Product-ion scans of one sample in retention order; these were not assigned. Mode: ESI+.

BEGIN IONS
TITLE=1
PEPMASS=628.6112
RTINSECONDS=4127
264.305 58
280.237 27
340.374 19
341.376 100
342.370 94
366.396 18
425.413 29
592.483 18
610.845 65
611.687 41
END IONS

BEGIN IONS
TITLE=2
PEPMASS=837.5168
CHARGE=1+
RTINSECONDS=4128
340.036 12
445.533 15
446.519 39
463.525 27
464.514 100
653.590 7
761.611 2
791.647 3
820.366 2
821.465 24
END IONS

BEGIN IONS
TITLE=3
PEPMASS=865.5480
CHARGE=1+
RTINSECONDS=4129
235.096 24
299.246 17
375.185 37
459.509 43
581.067 19
584.621 22
735.496 18
829.399 29
837.765 29
847.505 100
END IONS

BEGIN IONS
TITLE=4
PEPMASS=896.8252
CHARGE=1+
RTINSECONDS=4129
95.085 100
97.101 59
109.101 81
146.980 55
153.126 63
207.997 93
479.491 61
486.034 49
682.128 44
782.518 42
END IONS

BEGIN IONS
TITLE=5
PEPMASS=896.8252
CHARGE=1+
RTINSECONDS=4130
371.363 37
535.672 73
617.620 25
711.716 51
779.984 22
811.703 87
837.665 100
838.682 26
878.910 73
879.851 27
END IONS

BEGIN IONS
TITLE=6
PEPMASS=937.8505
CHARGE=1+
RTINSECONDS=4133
767.773 2
839.536 1
854.094 1
863.947 3
875.496 2
902.306 2
909.146 5
919.497 4
920.555 3
937.850 100
END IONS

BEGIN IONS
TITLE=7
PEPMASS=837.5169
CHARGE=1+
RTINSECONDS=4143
319.305 3
340.054 12
445.495 63
463.435 100
651.916 5
652.628 30
739.750 5
799.722 4
819.172 8
820.574 15
END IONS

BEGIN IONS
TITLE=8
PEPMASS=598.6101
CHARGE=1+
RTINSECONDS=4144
191.224 17
313.321 100
383.190 23
389.319 15
512.517 32
557.112 21
580.575 76
582.620 84
END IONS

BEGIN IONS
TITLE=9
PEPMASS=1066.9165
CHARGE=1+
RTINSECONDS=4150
479.784 10
640.739 21
809.639 12
979.185 27
1005.337 27
1007.171 15
1023.517 9
1031.182 11
1049.094 100
1050.206 15
END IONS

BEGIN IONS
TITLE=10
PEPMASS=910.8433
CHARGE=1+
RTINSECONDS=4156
236.250 21
461.450 28
628.256 22
800.920 54
823.474 30
852.910 26
870.696 22
875.012 37
892.223 30
892.991 100
END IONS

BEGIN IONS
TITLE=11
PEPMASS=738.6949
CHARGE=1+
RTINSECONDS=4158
241.195 3
255.143 8
325.264 3
451.520 14
465.513 5
479.544 16
521.572 6
720.710 100
721.665 28
722.740 7
END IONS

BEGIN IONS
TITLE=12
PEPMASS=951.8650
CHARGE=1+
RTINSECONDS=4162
621.583 56
622.585 100
623.619 60
645.537 26
646.545 81
647.503 38
671.535 30
693.535 17
694.506 59
695.559 38
END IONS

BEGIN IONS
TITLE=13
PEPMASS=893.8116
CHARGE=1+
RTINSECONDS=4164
582.048 61
711.702 70
757.736 75
783.654 80
796.456 61
808.592 97
822.188 55
851.866 70
866.052 90
876.072 100
END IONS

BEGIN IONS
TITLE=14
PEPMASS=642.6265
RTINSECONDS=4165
227.165 30
228.237 29
424.441 37
425.474 32
439.468 25
451.491 27
452.539 42
453.537 100
624.730 92
625.589 79
END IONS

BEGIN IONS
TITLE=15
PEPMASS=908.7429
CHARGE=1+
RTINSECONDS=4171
451.480 53
472.497 57
624.696 62
821.476 35
824.031 42
835.091 60
882.554 50
890.360 53
891.093 100
892.189 82
END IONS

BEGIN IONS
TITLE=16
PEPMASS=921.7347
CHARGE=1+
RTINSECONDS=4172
311.318 5
575.554 69
576.600 100
599.650 5
624.522 10
647.608 6
648.643 10
650.656 5
886.781 5
904.834 50
END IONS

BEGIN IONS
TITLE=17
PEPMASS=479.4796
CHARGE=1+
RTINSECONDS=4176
213.099 2
279.332 2
307.332 2
387.461 4
389.406 4
405.377 17
407.432 6
425.437 100
426.392 5
479.483 50
END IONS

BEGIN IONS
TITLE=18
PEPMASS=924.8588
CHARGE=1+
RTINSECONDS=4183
351.297 6
575.652 6
597.488 70
599.564 4
621.511 100
623.602 5
643.609 3
645.505 59
669.516 80
671.691 3
END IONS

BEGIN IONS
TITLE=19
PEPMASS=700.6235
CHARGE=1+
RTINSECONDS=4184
602.495 2
627.597 1
640.609 2
682.770 12
683.666 100
684.457 1
END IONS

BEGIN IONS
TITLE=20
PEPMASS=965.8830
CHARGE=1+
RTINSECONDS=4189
291.203 28
656.688 21
657.514 22
878.208 33
923.417 20
937.116 100
947.408 96
948.109 93
948.953 31
956.706 33
END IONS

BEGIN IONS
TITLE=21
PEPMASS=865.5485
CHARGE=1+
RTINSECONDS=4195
277.298 2
340.012 11
375.335 2
473.499 67
474.368 2
491.517 100
492.304 4
847.681 4
848.499 15
849.398 1
END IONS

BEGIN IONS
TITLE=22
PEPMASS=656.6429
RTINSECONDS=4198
241.238 58
242.179 40
243.290 24
424.385 23
439.468 50
451.500 22
452.457 100
467.450 25
638.837 43
639.674 64
END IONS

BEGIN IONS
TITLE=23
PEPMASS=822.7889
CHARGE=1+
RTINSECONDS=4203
95.085 77
109.100 38
123.117 52
184.073 63
524.471 100
525.479 76
548.473 82
549.479 89
576.505 52
577.505 69
END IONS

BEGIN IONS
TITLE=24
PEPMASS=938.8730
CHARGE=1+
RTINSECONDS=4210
143.107 23
171.137 30
185.153 41
199.170 38
227.200 32
255.231 32
283.264 23
451.449 44
479.478 47
507.511 100
END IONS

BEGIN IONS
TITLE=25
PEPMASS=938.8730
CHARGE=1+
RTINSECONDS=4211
451.443 35
479.560 59
507.514 30
682.484 28
693.792 27
735.691 42
879.788 29
920.073 40
920.948 98
922.062 100
END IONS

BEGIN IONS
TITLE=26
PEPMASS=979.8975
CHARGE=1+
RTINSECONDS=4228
647.585 61
649.573 64
650.602 100
651.540 81
674.551 40
675.668 81
693.651 32
694.571 85
695.558 44
697.588 44
END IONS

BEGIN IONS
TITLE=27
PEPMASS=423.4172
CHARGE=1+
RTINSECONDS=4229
137.128 4
229.204 3
267.299 2
293.348 3
333.380 11
349.381 16
351.396 15
369.400 100
405.327 11
406.468 6
END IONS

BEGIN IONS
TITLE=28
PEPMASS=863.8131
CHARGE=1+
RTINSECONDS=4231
499.390 43
577.608 100
597.684 62
605.459 91
611.352 42
664.636 76
780.858 54
791.694 41
821.050 78
827.860 41
END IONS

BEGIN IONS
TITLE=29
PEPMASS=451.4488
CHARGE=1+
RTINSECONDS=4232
195.201 2
251.308 1
359.368 5
361.367 4
377.387 17
379.398 5
397.406 100
398.293 2
433.362 2
451.449 48
END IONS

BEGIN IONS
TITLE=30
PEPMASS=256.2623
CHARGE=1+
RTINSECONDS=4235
88.119 25
130.039 17
137.087 23
186.122 35
196.194 19
197.108 21
198.168 26
210.188 29
214.192 40
239.150 100
END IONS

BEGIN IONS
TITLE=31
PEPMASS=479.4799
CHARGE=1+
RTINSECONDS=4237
195.124 2
223.274 2
389.471 3
405.402 19
407.394 8
425.451 100
426.421 13
461.550 5
462.453 5
479.475 49
END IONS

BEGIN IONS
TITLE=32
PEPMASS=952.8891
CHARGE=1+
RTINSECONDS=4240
341.341 3
603.695 4
625.685 24
627.630 5
645.584 4
649.570 100
669.552 66
673.629 7
935.032 3
936.006 12
END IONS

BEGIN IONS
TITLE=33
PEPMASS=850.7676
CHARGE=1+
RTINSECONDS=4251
551.609 33
552.578 71
553.539 63
575.551 23
576.579 73
577.567 100
578.641 12
579.639 13
833.896 16
850.775 18
END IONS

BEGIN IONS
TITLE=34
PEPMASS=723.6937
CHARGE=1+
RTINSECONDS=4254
599.715 21
625.615 71
626.717 23
663.531 12
665.521 11
681.523 17
688.786 16
705.108 22
705.778 39
706.600 100
END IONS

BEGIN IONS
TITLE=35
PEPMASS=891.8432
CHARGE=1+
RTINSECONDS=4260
327.278 3
587.543 5
588.547 4
621.586 6
635.655 4
639.348 4
860.406 5
864.570 6
873.730 10
891.843 100
END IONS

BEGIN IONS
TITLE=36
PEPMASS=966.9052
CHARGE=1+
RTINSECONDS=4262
684.571 58
686.542 48
709.466 64
710.537 100
879.798 28
906.983 31
910.057 37
948.253 64
949.130 97
949.900 33
END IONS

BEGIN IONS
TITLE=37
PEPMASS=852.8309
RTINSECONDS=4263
439.474 10
467.510 9
569.539 15
571.563 9
573.493 86
575.486 14
597.471 100
599.505 11
834.893 15
835.876 37
END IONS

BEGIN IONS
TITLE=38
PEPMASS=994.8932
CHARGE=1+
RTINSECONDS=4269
423.388 54
451.535 97
479.516 52
535.662 62
581.591 84
609.489 81
819.847 55
932.031 100
977.172 81
977.943 48
END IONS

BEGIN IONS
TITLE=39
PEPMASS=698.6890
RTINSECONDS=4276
283.325 40
284.301 65
311.268 74
312.373 51
423.412 51
424.451 93
425.485 100
452.529 90
453.530 70
681.964 43
END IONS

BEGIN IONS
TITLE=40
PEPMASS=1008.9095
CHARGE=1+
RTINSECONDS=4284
423.365 79
507.614 51
595.556 92
623.648 100
805.853 64
819.834 43
833.853 59
847.834 70
861.925 43
946.020 68
END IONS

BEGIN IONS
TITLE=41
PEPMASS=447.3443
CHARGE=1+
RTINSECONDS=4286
85.122 12
139.872 4
141.116 65
148.982 3
288.212 10
289.132 100
307.199 18
405.343 2
429.398 19
431.192 4
END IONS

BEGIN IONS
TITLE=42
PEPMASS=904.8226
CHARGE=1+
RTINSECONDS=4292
579.687 14
601.574 46
602.632 15
603.614 30
604.600 72
605.575 100
606.649 12
621.536 58
649.538 42
887.859 58
END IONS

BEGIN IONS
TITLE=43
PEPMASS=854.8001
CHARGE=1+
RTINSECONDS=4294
551.527 9
553.649 18
554.590 13
573.570 62
577.682 14
580.605 20
581.559 12
599.560 100
837.007 11
837.948 11
END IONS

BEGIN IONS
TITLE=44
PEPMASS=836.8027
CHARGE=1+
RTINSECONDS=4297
95.085 4
107.085 4
124.999 7
151.075 23
184.073 100
185.076 9
196.135 4
273.862 4
286.119 4
492.222 4
END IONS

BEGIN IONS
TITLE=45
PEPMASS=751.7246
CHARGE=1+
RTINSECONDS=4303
361.339 17
364.236 73
389.321 33
392.333 100
611.620 12
653.810 9
692.631 15
709.635 23
734.500 83
735.500 25
END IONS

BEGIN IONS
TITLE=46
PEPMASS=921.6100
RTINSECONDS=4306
601.714 33
616.576 49
639.638 41
860.942 37
883.125 41
884.944 34
885.900 44
903.081 80
903.994 100
905.003 51
END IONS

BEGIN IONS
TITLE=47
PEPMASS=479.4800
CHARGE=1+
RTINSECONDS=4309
163.160 2
251.201 2
293.249 2
307.245 2
387.473 5
389.405 4
405.426 17
407.398 3
425.467 100
426.470 4
END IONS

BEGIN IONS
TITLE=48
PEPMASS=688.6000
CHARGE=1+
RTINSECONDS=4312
265.249 65
349.405 28
355.131 25
540.443 32
603.855 26
614.521 24
661.548 25
671.656 100
672.668 86
673.525 54
END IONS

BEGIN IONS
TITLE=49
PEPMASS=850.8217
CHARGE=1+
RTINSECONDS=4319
285.167 32
404.768 30
426.415 28
577.609 77
651.445 40
762.983 30
769.882 33
815.682 24
832.803 100
833.718 99
END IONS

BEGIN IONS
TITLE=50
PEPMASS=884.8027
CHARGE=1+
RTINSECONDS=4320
883.908 100
884.855 68
END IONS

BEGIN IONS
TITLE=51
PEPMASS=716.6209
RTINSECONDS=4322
95.085 3
97.101 3
109.101 3
247.241 9
264.268 3
265.252 13
282.278 50
284.294 3
451.505 3
452.481 100
END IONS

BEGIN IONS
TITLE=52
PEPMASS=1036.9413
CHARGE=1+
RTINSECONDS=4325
423.493 45
451.549 96
479.574 79
595.557 62
623.600 100
651.701 57
819.795 66
833.951 51
847.859 49
861.781 67
END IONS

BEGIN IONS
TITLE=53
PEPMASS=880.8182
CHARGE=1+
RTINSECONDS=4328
552.597 12
577.720 25
578.632 72
579.615 100
580.596 80
581.566 78
605.614 14
606.594 58
607.582 69
863.797 32
END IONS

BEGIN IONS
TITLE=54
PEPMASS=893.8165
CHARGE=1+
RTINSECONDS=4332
580.713 39
613.668 29
617.636 63
625.532 100
629.636 69
637.706 52
854.015 80
860.128 88
876.019 88
876.995 92
END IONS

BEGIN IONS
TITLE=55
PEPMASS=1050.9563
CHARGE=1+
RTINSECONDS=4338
451.512 5
735.835 5
749.749 5
763.790 7
875.867 4
915.998 5
917.920 4
1032.974 11
1033.954 6
1050.949 100
END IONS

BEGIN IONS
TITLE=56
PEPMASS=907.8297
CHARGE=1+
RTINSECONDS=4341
494.452 31
581.676 26
582.658 50
604.365 95
605.709 71
606.666 60
608.609 100
650.688 66
651.847 30
890.873 47
END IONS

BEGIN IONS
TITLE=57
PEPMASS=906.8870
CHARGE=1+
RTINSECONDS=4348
465.467 17
521.684 20
549.640 19
581.748 20
604.450 100
605.717 56
606.682 19
608.702 22
888.981 42
889.884 45
END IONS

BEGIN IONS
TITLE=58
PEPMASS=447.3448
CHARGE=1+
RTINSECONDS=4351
85.059 16
136.174 3
141.138 42
284.276 4
289.090 100
307.190 19
371.366 4
389.450 8
429.405 20
430.332 8
END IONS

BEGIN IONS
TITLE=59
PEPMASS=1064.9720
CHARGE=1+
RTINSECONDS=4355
395.305 27
451.474 29
623.658 18
651.554 27
809.010 16
833.958 19
861.584 27
977.095 23
1019.160 20
1047.249 100
END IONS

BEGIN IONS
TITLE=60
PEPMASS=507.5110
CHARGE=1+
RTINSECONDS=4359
125.062 2
149.043 2
191.201 3
225.132 2
257.317 2
341.399 2
417.492 3
435.525 4
453.479 100
489.521 10
END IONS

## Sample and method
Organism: Mus musculus
Instrument: LTQ Orbitrap Velos
Run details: strain: C57BL/6J; treatment: wild-type West Nile virus; extract: MPLEx chloroform/methanol, lipid phase; time: 6 days; material: brain cortex; method: LC-MS/MS lipidomics, positive mode, C18 150 mm
Dataset: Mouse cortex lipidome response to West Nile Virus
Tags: omics, lipidomics, WNV
